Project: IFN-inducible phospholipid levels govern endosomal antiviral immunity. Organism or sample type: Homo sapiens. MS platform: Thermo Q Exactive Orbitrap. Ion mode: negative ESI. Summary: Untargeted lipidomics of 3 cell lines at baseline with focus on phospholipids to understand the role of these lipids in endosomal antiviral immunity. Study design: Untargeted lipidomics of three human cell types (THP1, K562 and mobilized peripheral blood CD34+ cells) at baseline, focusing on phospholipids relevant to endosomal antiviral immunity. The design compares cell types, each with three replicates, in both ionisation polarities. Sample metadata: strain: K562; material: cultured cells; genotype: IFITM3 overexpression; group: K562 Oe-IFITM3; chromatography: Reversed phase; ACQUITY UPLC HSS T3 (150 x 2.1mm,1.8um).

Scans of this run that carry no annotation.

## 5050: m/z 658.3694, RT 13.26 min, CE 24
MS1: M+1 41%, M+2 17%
61.9871:999 92.0754:255 471.9448:161 223.1005:150 345.9803:137 413.1749:128 55.9483:93

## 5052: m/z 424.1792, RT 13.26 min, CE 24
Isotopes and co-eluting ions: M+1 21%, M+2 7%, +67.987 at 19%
339.2006:999 61.9868:456 92.0759:302 340.2049:248 424.1826:170 325.1858:130 295.0174:129 366.0201:115

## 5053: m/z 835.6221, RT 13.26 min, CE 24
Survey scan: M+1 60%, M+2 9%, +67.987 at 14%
61.9870:999 92.0739:340 311.2968:227 283.2636:223 255.2337:215 282.2523:163 102.1307:158 673.0063:147 131.1411:127

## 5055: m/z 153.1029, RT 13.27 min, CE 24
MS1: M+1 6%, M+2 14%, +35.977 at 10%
81.0445:999 59.0125:854 83.0237:849 95.0604:824 125.0880:655 92.0723:635 92.0769:561 153.1028:456 104.1363:419

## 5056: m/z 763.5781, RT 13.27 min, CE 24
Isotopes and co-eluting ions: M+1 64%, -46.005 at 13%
61.9870:999 255.2349:598 627.5184:554 253.2192:548 435.0665:336 117.8828:295

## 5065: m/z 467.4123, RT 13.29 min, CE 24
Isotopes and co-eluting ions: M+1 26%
83.0490:999 61.9870:889 261.7705:265 308.2466:255 206.2367:251

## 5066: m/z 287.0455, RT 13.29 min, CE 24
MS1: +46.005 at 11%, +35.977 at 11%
154.9468:999 61.9868:445 59.0124:375 190.0913:235 252.2423:233

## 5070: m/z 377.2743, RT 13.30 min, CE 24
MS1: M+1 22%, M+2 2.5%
61.9870:999 206.7249:995 306.0987:824 289.6820:821 130.7542:807 98.7288:806 75.8036:778 69.2733:768 63.8080:739

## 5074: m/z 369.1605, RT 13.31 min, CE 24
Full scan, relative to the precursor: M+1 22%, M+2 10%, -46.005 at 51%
367.3579:999 61.9869:621 311.1696:466 361.9244:198 191.0574:195 134.1165:160 83.0489:149

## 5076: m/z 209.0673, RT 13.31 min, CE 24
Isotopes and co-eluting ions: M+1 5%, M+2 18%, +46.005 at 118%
209.0663:999 119.9617:643 207.0123:545 191.0568:410 61.9869:371 76.9687:370 127.0002:277 164.8941:253 89.9240:229 59.0124:216 90.9225:171 151.9525:159 116.9490:154 83.9978:141 81.0990:134 61.0254:131

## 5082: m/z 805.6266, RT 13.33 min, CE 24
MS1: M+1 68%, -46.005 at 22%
281.2494:999 255.2334:784 627.5209:629 759.6138:395 282.2521:285 628.5230:250 760.6324:195 92.0765:145 744.5562:136 685.3811:124 225.0898:122 92.0717:121 269.2512:117 144.9152:116 79.8874:97 76.0319:91

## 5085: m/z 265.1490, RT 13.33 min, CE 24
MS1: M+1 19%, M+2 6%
265.1486:999 61.9869:249 92.0765:207 112.9842:107 92.0716:103 96.9589:99 247.2203:94 98.0498:93 133.9793:89 62.9841:84

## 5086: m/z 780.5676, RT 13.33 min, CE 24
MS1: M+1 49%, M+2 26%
61.9870:999 107.9959:91 711.5671:90 85.9261:77 132.0661:74

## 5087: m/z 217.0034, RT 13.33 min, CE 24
171.8847:999 61.9871:999 170.8866:509 59.0125:502 215.0099:371 217.0036:203 174.9912:182 92.0755:171 125.8919:136 123.1541:126 178.9914:93 61.0046:89 63.9001:78

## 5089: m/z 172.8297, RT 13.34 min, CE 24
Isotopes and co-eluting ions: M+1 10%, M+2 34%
172.8302:999 170.8328:632 61.9870:428 171.1013:210 171.1387:189 59.0124:157 154.9470:143 125.8914:117 171.0195:105 127.1126:91 89.0230:64 144.9986:62 111.0804:61 127.8896:58 89.0137:39 83.1060:38 86.8732:35 59.0151:33 52.0581:32

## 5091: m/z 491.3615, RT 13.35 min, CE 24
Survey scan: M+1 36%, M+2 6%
235.2568:999 92.0748:976 325.1871:886 133.8322:866 61.9870:817 260.2124:800

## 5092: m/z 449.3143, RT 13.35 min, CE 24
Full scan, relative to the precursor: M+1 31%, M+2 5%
61.9869:999 92.0764:935 297.1554:643 147.8197:633 70.9467:623 104.8802:545 50.0474:462

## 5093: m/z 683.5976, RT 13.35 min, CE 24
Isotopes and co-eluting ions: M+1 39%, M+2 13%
61.9870:999 505.3222:335 506.3249:171 83.0490:137 637.4195:99 624.4053:68 92.0737:68 552.6947:58 81.8757:56 110.0218:53 306.3820:52 241.1656:50 60.9541:48 87.0703:43 52.9905:41

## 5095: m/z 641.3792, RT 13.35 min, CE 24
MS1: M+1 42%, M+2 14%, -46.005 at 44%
505.3200:999 463.2762:699 92.0762:592 509.6906:397 61.9870:377 92.0717:350 483.5149:350 496.0399:346 111.9605:275 68.0734:273

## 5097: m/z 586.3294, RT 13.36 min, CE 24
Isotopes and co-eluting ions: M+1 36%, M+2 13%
61.9871:999 92.0755:269 255.2321:185 314.9046:138 439.8232:125 434.8964:123 460.1050:122 96.8949:111 203.1467:109 165.0015:108 80.9778:102

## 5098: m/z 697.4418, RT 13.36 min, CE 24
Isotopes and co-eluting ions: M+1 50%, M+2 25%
505.3257:999 92.0760:350 638.4214:283 354.1209:249 142.1106:245 191.1244:215 405.8179:205

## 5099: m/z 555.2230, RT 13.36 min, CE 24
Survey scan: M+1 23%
497.1688:999 61.9869:637 92.0757:428 163.0360:291 205.8775:283 197.0862:274 383.6699:260 66.0920:249

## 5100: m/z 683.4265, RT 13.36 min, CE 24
61.9870:999 505.3225:480 83.0488:262 506.3243:193 637.4160:126 519.6884:89 315.7830:78

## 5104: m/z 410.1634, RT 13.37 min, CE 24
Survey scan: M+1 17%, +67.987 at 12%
325.1849:999 61.9869:233 326.1880:212 410.1610:157 311.1705:112 340.2081:98 322.9886:90 357.6982:89 247.0757:86 212.8595:85 287.1835:77 98.0163:75

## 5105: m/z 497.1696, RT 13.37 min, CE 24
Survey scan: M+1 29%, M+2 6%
497.1691:999 171.9837:177 396.9403:132 210.8388:125 296.2835:125 92.0736:118

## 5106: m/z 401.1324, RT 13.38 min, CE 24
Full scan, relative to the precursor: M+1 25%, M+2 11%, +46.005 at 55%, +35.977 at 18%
269.0350:999 92.0741:300 61.9871:184 146.9654:134 162.1645:111 57.9100:105 71.0840:99 85.9364:98

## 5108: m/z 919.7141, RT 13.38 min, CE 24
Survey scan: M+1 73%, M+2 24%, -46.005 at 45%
741.6122:999 742.6045:536 115.9200:263 158.9745:187 380.6883:174 229.8402:168 388.6521:160 399.4741:157

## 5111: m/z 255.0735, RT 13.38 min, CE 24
253.2175:999 61.9869:418 225.7454:298

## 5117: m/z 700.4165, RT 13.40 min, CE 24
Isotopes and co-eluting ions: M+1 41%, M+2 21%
61.9870:999 281.2482:186 92.0743:153 357.3864:63 672.7113:62 468.2907:61 161.1394:58 78.9583:50

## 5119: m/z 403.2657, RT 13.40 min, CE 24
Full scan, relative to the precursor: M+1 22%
403.2664:999 92.0733:560 269.0351:477 61.9870:349 113.8881:201 206.0017:197 69.0901:191 63.0416:185 52.9219:149

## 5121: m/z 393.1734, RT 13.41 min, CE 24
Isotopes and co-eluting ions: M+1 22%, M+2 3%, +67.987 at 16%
59.0125:999 325.1847:184 311.1695:150 61.9870:93 326.1892:56 312.1728:51 60.0158:49

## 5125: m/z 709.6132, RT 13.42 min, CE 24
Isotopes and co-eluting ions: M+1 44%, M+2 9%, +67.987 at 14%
61.9870:999 92.0767:122 452.1944:34 139.0439:33 279.2281:31 172.2001:30

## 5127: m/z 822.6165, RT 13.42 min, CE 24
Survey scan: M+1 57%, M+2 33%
61.9870:999 628.5227:79 743.0126:47 360.6686:45 617.9620:40 58.0883:31

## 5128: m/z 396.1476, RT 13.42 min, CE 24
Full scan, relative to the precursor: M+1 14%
311.1698:999 61.9871:364 312.1722:259 396.1466:114 339.2016:100 379.0157:58 122.8709:51 59.0128:48 71.0429:46

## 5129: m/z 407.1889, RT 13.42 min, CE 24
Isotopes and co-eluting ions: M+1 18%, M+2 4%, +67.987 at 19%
339.2014:999 325.1856:817 92.0771:249 340.2048:230 92.0716:207 61.9871:152 241.9372:135 404.3638:128 211.8502:125 128.1288:121 97.1260:107

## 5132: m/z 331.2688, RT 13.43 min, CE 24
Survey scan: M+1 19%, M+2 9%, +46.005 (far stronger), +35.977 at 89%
331.2706:999 92.0749:582 112.9846:258 72.0579:156

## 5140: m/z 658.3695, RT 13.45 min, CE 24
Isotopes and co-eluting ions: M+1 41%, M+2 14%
61.9870:999 325.1860:97 585.4610:87 329.8117:83 166.8897:80 323.3698:78

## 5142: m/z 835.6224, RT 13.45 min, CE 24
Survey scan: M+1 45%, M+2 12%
61.9870:999 255.2337:152 666.7612:135 92.0747:108 62.9541:93

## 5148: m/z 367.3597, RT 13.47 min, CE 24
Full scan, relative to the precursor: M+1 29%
367.3588:999 61.9869:69 297.1551:31 92.0737:27 137.8523:24

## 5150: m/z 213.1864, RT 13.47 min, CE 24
213.1860:999 61.9870:406 59.0124:246 180.0331:160 92.0732:139 167.8717:122 124.9577:91 159.8959:90 168.9888:87 211.1306:76 151.0268:70
